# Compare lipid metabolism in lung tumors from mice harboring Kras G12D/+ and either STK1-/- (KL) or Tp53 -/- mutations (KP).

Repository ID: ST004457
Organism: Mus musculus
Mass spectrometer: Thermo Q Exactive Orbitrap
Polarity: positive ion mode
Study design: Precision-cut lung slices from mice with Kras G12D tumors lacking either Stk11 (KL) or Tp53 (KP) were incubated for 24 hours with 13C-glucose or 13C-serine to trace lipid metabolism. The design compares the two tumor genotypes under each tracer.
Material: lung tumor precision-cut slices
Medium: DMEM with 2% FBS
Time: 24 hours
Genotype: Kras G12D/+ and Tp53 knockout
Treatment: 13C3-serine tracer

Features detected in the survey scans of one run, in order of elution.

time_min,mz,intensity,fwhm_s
16.48,865.668,1.1e6,14
16.48,889.770,8.6e5,32
16.48,864.749,8.5e5,21
16.48,850.698,2.4e6,16
16.48,958.853,8.3e5,30
16.49,950.720,3.1e6,14
16.50,1472.042,5.5e6,13
16.50,851.762,4.5e6,12
16.50,857.783,3.7e6,12
16.50,919.716,3.4e6,23
16.50,855.777,3.2e6,10
16.50,953.757,3.0e6,28
16.50,863.747,1.5e6,29
16.50,868.682,1.2e6,14
16.50,869.817,1.1e6,15
16.50,866.808,8.6e5,20
16.50,963.684,7.2e5,9
16.50,891.780,7.1e5,26
16.50,886.763,6.9e5,13
16.51,601.519,6.5e6,13
16.51,807.727,2.7e6,17
16.51,1475.994,2.3e6,14
16.51,896.770,9.5e5,18
16.51,966.694,9.1e5,12
16.51,827.712,6.9e5,6
16.52,1455.015,4.1e6,12
16.52,862.751,9.5e5,10
16.53,1471.038,5.7e6,14
16.53,969.732,7.7e5,20
16.54,746.681,5.9e6,26
16.54,928.797,1.7e6,19
16.55,809.733,6.2e6,15
16.55,1454.012,4.3e6,13
16.55,794.795,1.2e6,11
16.56,806.723,4.4e6,18
16.56,787.771,2.6e6,11
16.56,912.766,8.0e5,17
16.57,785.765,3.4e6,10
16.57,791.785,2.3e6,12
16.57,793.791,2.0e6,13
